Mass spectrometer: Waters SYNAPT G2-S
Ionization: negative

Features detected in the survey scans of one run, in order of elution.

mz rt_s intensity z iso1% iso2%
451.197 464 3.1e2 - - -
877.172 464 2.5e2 - - -
533.224 465 1.4e3 1 29 -
741.196 465 1.3e3 1 29 -
389.268 465 1.2e3 - - -
899.516 465 1.2e3 - - -
229.144 465 1.2e3 - - -
1109.491 465 1.1e3 1 59 -
888.559 465 1.0e3 - - -
975.527 465 9.8e2 - - -
967.505 465 9.8e2 - - -
601.213 465 9.4e2 - - -
371.259 465 8.5e2 - - -
507.202 465 8.4e2 - - -
387.253 465 8.3e2 - - -
809.186 465 7.7e2 - - -
883.189 465 7.5e2 - - -
443.256 465 7.0e2 - - -
1103.484 465 5.0e2 - - -
251.128 465 4.9e2 - - -
559.229 465 4.8e2 - - -
587.278 465 4.5e2 - - -
695.201 465 4.4e2 - - -
451.268 465 4.2e2 - - -
497.250 465 3.8e2 - - -
857.518 465 3.1e2 - - -
741.204 466 7.4e2 1 53 -
255.122 466 3.2e2 - - -
427.210 467 7.9e2 - - -
556.329 467 7.8e2 - - -
858.519 467 5.3e2 - - -
179.071 467 4.9e2 - - -
539.248 467 2.7e2 - - -
317.134 468 4.0e2 - - -
654.598 468 3.7e2 - - -
450.881 468 3.2e2 - - -
452.922 469 1.2e3 - - -
299.092 469 1.2e3 - - -
311.621 469 9.5e2 - - -
238.932 469 3.7e2 - - -
245.043 469 3.0e2 - - -
187.098 469 2.8e2 - - -
771.637 469 2.8e2 - - -
175.959 469 2.7e2 - - -
876.674 469 2.5e2 - - -
308.098 470 4.5e2 - - -
209.080 470 3.0e2 - - -
815.201 471 1.2e3 - - -
904.558 471 9.8e2 - - -
606.229 471 9.7e2 - - -
1046.487 471 9.4e2 - - -
816.653 471 6.0e2 - - -
741.375 471 5.2e2 - - -
681.238 471 4.5e2 - - -
846.688 471 3.5e2 - - -
930.538 471 3.4e2 - - -
237.114 471 3.2e2 - - -
760.513 471 3.0e2 - - -
221.084 471 2.8e2 - - -
615.185 472 1.3e3 - - -
601.212 472 9.6e2 - - -
682.632 472 8.3e2 - - -
437.221 472 6.1e2 - - -
281.610 472 3.4e2 - - -
485.278 472 2.5e2 - - -
598.304 472 2.5e2 - - -
305.082 474 1.4e3 - - -
618.293 474 7.9e2 - - -
498.260 474 5.6e2 - - -
424.245 474 3.9e2 - - -
281.139 474 3.8e2 - - -
268.867 474 3.4e2 - - -
102.957 474 3.1e2 - - -
297.215 474 3.0e2 - - -
814.164 474 3.0e2 - - -
223.133 474 2.4e2 - - -
351.181 474 2.3e2 - - -
983.055 474 2.2e2 - - -
888.169 475 6.0e2 - - -
632.191 475 3.8e2 - - -
681.622 475 3.3e2 - - -
199.134 475 3.1e2 - - -
361.166 475 3.0e2 - - -
564.330 475 2.8e2 - - -
371.152 475 2.7e2 - - -
284.266 475 2.3e2 - - -
552.258 475 2.0e2 - - -
820.182 476 1.2e3 1 44 -
603.276 476 7.2e2 - - -
327.217 476 5.1e2 - - -
678.189 476 4.4e2 - - -
956.156 476 3.1e2 - - -
537.327 476 3.0e2 - - -
382.894 476 2.7e2 - - -
345.138 476 2.6e2 - - -
912.562 477 4.6e2 - - -
746.177 477 3.3e2 - - -
569.272 477 3.1e2 - - -
171.103 477 2.4e2 - - -
582.219 478 1.5e3 - - -
